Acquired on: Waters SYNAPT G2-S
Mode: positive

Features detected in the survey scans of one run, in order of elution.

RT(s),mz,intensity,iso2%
42,158.9638,5.6e4,-
46,203.0526,8.7e4,-
46,118.0865,2.0e4,-
46,144.1020,1.2e4,-
51,158.1176,1.7e4,-
62,349.1821,3.9e4,-
62,261.1304,3.5e4,-
62,188.0704,3.4e4,-
62,120.0808,3.3e4,-
62,305.1565,2.0e4,-
62,146.0602,1.6e4,-
62,217.1044,1.2e4,-
62,232.1538,6.0e3,-
62,144.0808,5.7e3,-
62,118.0651,5.5e3,-
62,249.0603,4.6e3,-
62,103.0545,4.1e3,-
62,133.0856,4.1e3,-
71,525.2856,2.2e4,-
71,114.9843,5.9e3,-
79,191.9409,5.8e3,-
79,209.9637,3.6e3,-
82,141.9587,8.4e3,-
90,155.0027,4.5e3,-
99,113.9637,1.2e4,-
115,120.0808,1.3e4,-
118,569.3119,1.6e4,-
122,217.1046,6.9e3,-
126,188.0706,4.4e4,-
126,393.2082,3.2e4,4
126,146.0602,2.2e4,-
126,261.1305,8.6e3,-
126,144.0808,7.4e3,-
126,118.0652,6.3e3,-
130,305.1565,8.6e4,-
130,437.2341,3.3e4,-
130,197.1280,4.6e3,-
135,349.1825,1.4e5,-
135,481.2596,2.0e4,-
135,215.1249,3.7e3,-
138,525.2853,1.2e4,-
146,569.3119,5.7e3,-
155,481.2603,4.4e4,-
155,209.0784,1.5e4,-
155,459.2786,3.8e3,-
178,239.0889,3.8e3,-
206,241.1044,1.5e4,-
219,137.9875,8.5e3,-
242,185.1147,4.9e3,-
258,179.0636,4.5e4,-
262,215.1273,3.8e3,-
266,211.0938,2.1e4,-
266,227.0589,1.9e4,-
266,198.0337,1.4e4,-
266,233.0756,1.2e4,-
266,283.0496,1.2e4,-
266,320.0000,8.5e3,-
266,139.0070,7.4e3,-
266,155.9867,4.7e3,-
266,209.0485,4.6e3,-
266,245.0316,3.6e3,-
275,255.1202,1.7e4,-
294,195.9120,8.2e3,-
314,152.0168,5.9e3,-
322,190.9331,8.4e3,-
330,268.9100,7.7e3,-
334,755.3655,5.0e3,-
367,748.6212,4.4e3,-
367,748.4970,3.9e3,-
374,269.1354,2.1e5,-
374,229.1431,6.3e4,-
374,848.9608,1.0e4,-
374,171.1013,9.2e3,-
374,849.7339,9.1e3,-
374,812.7900,7.8e3,-
374,813.0113,7.4e3,-
374,849.7836,7.0e3,-
374,847.6900,6.9e3,-
374,849.6885,6.9e3,-
374,849.4168,6.0e3,-
374,812.8821,5.9e3,-
374,848.4205,5.8e3,-
374,848.8247,5.2e3,-
374,291.1173,4.8e3,-
374,849.4643,4.5e3,-
374,812.2669,4.4e3,-
374,810.7570,4.4e3,-
374,813.5276,4.4e3,-
374,848.7449,4.2e3,-
374,848.3707,4.2e3,-
374,777.0064,3.8e3,-
374,849.2306,3.7e3,-
379,849.8324,5.7e3,-
396,480.2758,5.0e3,-
408,219.1742,1.4e4,-
411,697.4306,4.5e3,-
416,213.1459,7.2e3,-
416,404.2361,5.3e3,-
416,448.2619,5.2e3,-
425,667.4212,6.0e3,-
